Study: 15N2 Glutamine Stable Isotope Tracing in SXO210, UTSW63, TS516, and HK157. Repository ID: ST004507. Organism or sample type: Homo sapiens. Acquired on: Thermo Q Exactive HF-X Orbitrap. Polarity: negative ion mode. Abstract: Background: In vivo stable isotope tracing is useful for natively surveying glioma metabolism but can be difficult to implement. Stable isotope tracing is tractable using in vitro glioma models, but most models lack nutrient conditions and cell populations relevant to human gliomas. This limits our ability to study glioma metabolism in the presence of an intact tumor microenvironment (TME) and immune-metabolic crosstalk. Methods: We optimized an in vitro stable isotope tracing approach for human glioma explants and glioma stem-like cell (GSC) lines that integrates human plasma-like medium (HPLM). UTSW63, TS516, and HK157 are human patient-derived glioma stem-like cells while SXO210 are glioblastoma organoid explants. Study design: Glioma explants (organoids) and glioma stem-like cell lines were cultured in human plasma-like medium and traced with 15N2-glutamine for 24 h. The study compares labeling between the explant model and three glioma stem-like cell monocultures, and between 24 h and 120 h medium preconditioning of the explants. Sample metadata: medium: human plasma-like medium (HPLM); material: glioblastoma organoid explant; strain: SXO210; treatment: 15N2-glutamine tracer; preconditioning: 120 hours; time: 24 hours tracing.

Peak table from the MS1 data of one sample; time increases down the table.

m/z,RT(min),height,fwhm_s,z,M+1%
83.025,4.69,4.3e5,30,-,-
467.220,4.71,5.2e5,23,-,-
162.960,4.71,5.3e4,43,-,-
82.954,4.72,7.8e5,9,-,-
84.951,4.72,2.3e5,10,-,-
93.046,4.72,1.4e5,9,-,-
114.980,4.72,6.0e4,48,-,-
257.176,4.72,5.7e4,14,-,-
304.236,4.72,5.3e4,30,-,-
151.061,4.74,8.8e5,6,1,5
91.030,4.74,1.1e5,15,-,-
91.040,4.74,9.4e4,10,-,-
94.964,4.74,8.2e4,3,-,-
169.833,4.74,5.6e4,17,-,-
114.936,4.76,7.4e5,68,-,-
468.223,4.76,1.6e5,24,-,-
125.024,4.76,7.0e4,112,-,-
300.157,4.78,1.1e5,17,2,48
248.057,4.78,9.9e4,29,-,-
145.087,4.78,9.5e4,16,-,-
79.957,4.78,9.5e4,28,-,-
149.944,4.78,9.1e4,80,-,-
110.976,4.80,5.4e5,12,-,-
168.836,4.80,1.8e5,16,-,-
204.913,4.80,1.5e5,111,-,-
220.887,4.80,1.3e5,46,-,-
180.952,4.80,8.1e4,32,-,-
167.836,4.80,7.3e4,15,-,-
181.009,4.80,6.9e4,25,-,-
526.165,4.84,4.2e5,9,1,22
601.323,4.84,2.7e5,16,1,27
101.062,4.84,2.0e5,3,-,-
112.017,4.84,7.5e4,5,-,-
204.970,4.84,7.1e4,21,-,-
327.023,4.84,5.4e4,7,-,-
301.021,4.84,5.4e4,8,-,-
163.061,4.86,9.6e5,28,-,-
243.066,4.86,1.1e5,8,-,-
341.039,4.86,1.1e5,8,-,-
116.972,4.86,8.9e4,34,-,-
363.021,4.86,7.2e4,7,-,-
347.047,4.86,6.1e4,8,-,-
286.916,4.86,5.7e4,19,-,-
172.832,4.86,5.5e4,13,-,-
111.020,4.88,1.1e6,10,1,3
106.041,4.88,5.0e5,8,-,-
110.025,4.88,3.6e5,15,-,-
170.833,4.88,2.9e5,17,-,-
309.101,4.88,1.6e5,10,-,-
172.830,4.88,1.5e5,17,-,-
200.056,4.88,1.1e5,14,-,-
220.944,4.88,1.0e5,24,-,-
140.035,4.88,9.1e4,14,-,-
152.035,4.88,8.7e4,12,-,-
82.030,4.88,8.0e4,23,-,-
174.829,4.88,6.8e4,15,-,-
132.057,4.88,5.8e4,34,-,-
566.198,4.88,5.4e4,22,-,-
304.080,4.88,5.4e4,8,-,-
244.059,4.90,6.2e5,10,1,8
303.083,4.90,3.8e5,10,1,16
325.065,4.90,2.2e5,9,-,-
112.017,4.90,1.0e5,5,-,-
265.044,4.90,7.1e4,9,-,-
403.197,4.90,6.9e4,16,-,-
286.953,4.90,6.1e4,107,-,-
454.150,4.90,5.4e4,9,-,-
280.036,4.92,1.4e5,16,-,-
251.078,4.92,7.4e4,10,-,-
208.976,4.94,7.5e4,10,-,-
252.037,4.94,5.3e4,10,-,-
417.056,4.96,6.0e4,5,-,-
425.013,4.96,5.4e4,9,-,-
294.982,4.98,8.8e4,23,-,-
306.058,5.00,2.6e5,15,-,-
225.207,5.00,1.5e5,3,-,-
203.056,5.00,1.1e5,9,-,-
115.015,5.00,8.6e4,9,-,-
401.082,5.00,7.8e4,9,-,-
144.066,5.00,6.5e4,22,-,-
270.964,5.00,5.7e4,18,-,-
135.040,5.01,3.5e5,9,-,-
134.023,5.01,2.2e5,14,-,-
200.002,5.01,1.4e5,11,-,-
380.905,5.01,9.8e4,11,-,-
119.010,5.01,8.9e4,29,-,-
197.005,5.01,8.4e4,18,-,-
174.985,5.01,6.4e4,15,-,-
217.034,5.03,5.9e5,18,1,6
220.008,5.03,4.8e5,18,-,-
208.964,5.03,2.0e5,11,-,-
368.963,5.03,1.6e5,16,-,-
379.101,5.03,1.6e5,10,-,-
337.015,5.03,1.5e5,15,-,-
397.036,5.03,1.1e5,16,-,-
133.015,5.03,8.4e4,7,-,-
119.059,5.03,8.1e4,11,-,-
93.009,5.03,7.4e4,24,-,-
140.071,5.03,6.5e4,28,-,-
119.031,5.03,5.7e4,35,-,-
